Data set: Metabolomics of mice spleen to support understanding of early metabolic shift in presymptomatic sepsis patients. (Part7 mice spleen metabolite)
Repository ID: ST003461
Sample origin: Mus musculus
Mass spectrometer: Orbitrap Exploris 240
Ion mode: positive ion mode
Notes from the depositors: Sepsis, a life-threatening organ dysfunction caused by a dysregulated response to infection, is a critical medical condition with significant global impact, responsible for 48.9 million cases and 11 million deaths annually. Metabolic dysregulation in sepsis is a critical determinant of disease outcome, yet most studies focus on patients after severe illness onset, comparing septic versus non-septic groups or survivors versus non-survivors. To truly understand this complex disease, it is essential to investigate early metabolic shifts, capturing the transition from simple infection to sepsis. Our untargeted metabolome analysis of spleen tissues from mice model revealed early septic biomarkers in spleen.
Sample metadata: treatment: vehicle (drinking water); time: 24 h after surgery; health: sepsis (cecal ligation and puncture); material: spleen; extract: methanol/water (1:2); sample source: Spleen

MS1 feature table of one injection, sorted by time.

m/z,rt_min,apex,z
614.252,4.47,3.5e5,-
614.109,4.47,3.1e5,-
258.108,4.47,1.8e5,-
705.181,4.47,1.7e5,-
716.292,4.47,1.6e5,-
716.460,4.47,1.4e5,-
222.656,4.47,1.4e5,-
404.250,4.49,9.7e5,-
204.087,4.49,7.8e5,-
337.713,4.49,5.9e5,-
236.113,4.49,4.8e5,-
675.424,4.49,3.1e5,-
186.076,4.49,2.9e5,-
637.038,4.49,2.2e5,-
637.164,4.49,2.0e5,-
604.372,4.49,1.9e5,-
636.913,4.49,1.6e5,-
637.288,4.49,1.5e5,-
638.078,4.49,1.5e5,-
258.095,4.49,1.4e5,-
466.277,4.50,7.9e5,1
260.197,4.50,3.0e5,-
563.021,4.50,3.0e5,-
562.854,4.50,2.7e5,3
356.193,4.50,1.6e5,-
213.123,4.51,9.4e5,1
307.083,4.51,8.7e5,2
274.187,4.51,5.4e5,-
613.159,4.51,4.0e5,-
430.259,4.51,4.0e5,2
567.689,4.51,1.8e5,-
445.255,4.51,1.8e5,-
641.164,4.51,1.6e5,-
680.827,4.51,1.5e5,-
681.026,4.51,1.4e5,-
513.333,4.51,1.4e5,-
282.120,4.52,9.2e5,-
478.604,4.52,8.9e5,3
279.101,4.52,8.7e5,-
355.544,4.52,3.8e5,-
213.134,4.52,3.5e5,-
641.415,4.52,2.2e5,-
204.979,4.52,1.4e5,-
458.236,4.53,8.3e5,1
375.224,4.53,2.9e5,-
648.917,4.53,2.1e5,3
599.386,4.53,1.7e5,-
599.463,4.53,1.7e5,-
649.084,4.54,4.4e5,-
707.909,4.54,3.9e5,-
707.820,4.54,2.7e5,-
599.232,4.54,2.3e5,-
608.928,4.54,2.2e5,-
708.274,4.54,2.2e5,-
599.156,4.54,2.1e5,-
648.833,4.54,1.9e5,3
609.006,4.54,1.9e5,-
247.129,4.55,1.1e6,-
431.261,4.55,9.3e5,-
208.653,4.55,8.1e5,-
288.155,4.55,6.3e5,1
290.171,4.55,5.1e5,-
480.285,4.55,3.8e5,-
649.000,4.55,3.6e5,3
659.672,4.55,3.4e5,-
659.840,4.55,3.3e5,-
659.758,4.55,3.3e5,-
416.298,4.55,3.1e5,-
200.139,4.55,3.0e5,-
708.000,4.55,2.9e5,-
265.686,4.55,2.5e5,-
599.309,4.55,2.4e5,-
708.091,4.55,2.2e5,-
660.008,4.55,2.0e5,-
696.354,4.55,1.9e5,-
673.486,4.55,1.9e5,-
719.733,4.55,1.7e5,-
715.455,4.55,1.7e5,-
653.494,4.55,1.4e5,-
659.591,4.55,1.3e5,3
778.700,4.55,1.3e5,-
609.162,4.55,1.3e5,-
244.129,4.56,3.8e5,-
675.417,4.56,3.7e5,-
245.113,4.56,3.4e5,-
627.650,4.56,2.2e5,-
844.019,4.56,2.1e5,-
252.965,4.56,1.7e5,-
638.409,4.56,1.6e5,-
719.642,4.56,1.6e5,-
638.493,4.56,1.4e5,-
319.161,4.56,1.3e5,-
468.600,4.57,9.8e5,3
290.135,4.57,6.1e5,-
675.216,4.57,4.1e5,-
563.015,4.57,3.2e5,-
562.848,4.57,3.2e5,-
272.124,4.57,3.2e5,-
843.768,4.57,2.8e5,2
675.619,4.57,2.7e5,-
675.016,4.57,2.4e5,-
284.122,4.57,1.5e5,-
675.821,4.57,1.3e5,-
408.189,4.59,1.0e6,2
310.140,4.59,8.9e5,-
297.108,4.59,8.2e5,-
346.172,4.59,7.6e5,-
229.118,4.59,7.4e5,-
407.686,4.59,4.3e5,-
619.877,4.59,1.8e5,-
619.624,4.59,1.5e5,2
245.077,4.60,1.2e6,-
197.090,4.60,1.0e6,-
283.129,4.60,9.8e5,-
388.255,4.60,9.2e5,-
143.081,4.60,5.8e5,-
249.108,4.60,3.0e5,-
115.087,4.60,2.7e5,-
648.632,4.60,2.4e5,-
712.964,4.60,1.6e5,-
86.096,4.61,6.8e5,-
666.690,4.61,2.8e5,-
649.597,4.61,2.1e5,-
666.190,4.61,2.0e5,-
215.139,4.61,1.9e5,-
533.153,4.61,1.9e5,-
546.323,4.61,1.8e5,-
649.396,4.61,1.5e5,-
90.055,4.62,7.1e5,-
277.103,4.62,5.9e5,-
222.656,4.62,4.0e5,-
219.098,4.62,3.6e5,-
540.986,4.62,2.7e5,3
150.058,4.62,2.7e5,-
130.050,4.62,2.4e5,-
649.798,4.62,2.2e5,-
201.087,4.62,1.4e5,-
215.103,4.63,1.2e6,-
331.234,4.63,4.4e5,-
258.174,4.63,1.7e5,-
214.119,4.64,1.3e6,-
332.076,4.64,5.8e5,-
337.683,4.64,2.8e5,-
286.187,4.64,2.5e5,-
278.117,4.65,1.0e6,-
630.196,4.65,3.4e5,-
373.256,4.65,3.1e5,-
296.172,4.65,2.8e5,-
629.996,4.65,2.8e5,-
564.665,4.65,2.5e5,3
629.796,4.65,2.1e5,-
787.494,4.65,2.1e5,-
787.242,4.65,1.9e5,2
630.397,4.65,1.8e5,-
244.171,4.65,1.6e5,-
525.164,4.65,1.6e5,3
120.065,4.65,1.3e5,-
235.129,4.66,6.5e5,-
506.955,4.66,6.3e5,3
248.653,4.66,1.9e5,-
375.235,4.66,1.8e5,-
162.076,4.66,1.7e5,-
96.044,4.66,1.5e5,-
667.209,4.66,1.4e5,-
339.660,4.68,4.9e5,-
624.394,4.68,4.1e5,-
697.790,4.68,2.9e5,3
759.929,4.68,1.7e5,-
210.112,4.68,1.6e5,-
667.407,4.68,1.5e5,-
303.166,4.69,5.8e5,-
697.956,4.69,3.7e5,-
598.393,4.69,2.6e5,-
200.074,4.69,2.3e5,-
598.248,4.69,2.1e5,-
837.147,4.69,1.9e5,-
698.290,4.69,1.7e5,-
203.613,4.69,1.6e5,-
697.621,4.69,1.5e5,-
512.274,4.70,1.5e6,3
335.177,4.70,1.0e6,-
222.656,4.70,5.0e5,-
265.085,4.70,4.8e5,-
592.973,4.70,3.5e5,-
768.409,4.70,3.4e5,-
592.772,4.70,3.1e5,-
406.220,4.70,3.0e5,-
593.173,4.70,2.6e5,-
740.964,4.70,2.4e5,-
604.377,4.70,2.3e5,-
604.578,4.70,2.3e5,-
593.375,4.70,2.1e5,-
559.320,4.71,6.8e5,2
265.687,4.71,4.6e5,-
344.062,4.71,4.0e5,-
530.366,4.71,2.5e5,-
373.216,4.71,2.5e5,-
741.214,4.71,2.5e5,-
416.262,4.71,2.0e5,-
649.155,4.71,1.8e5,-
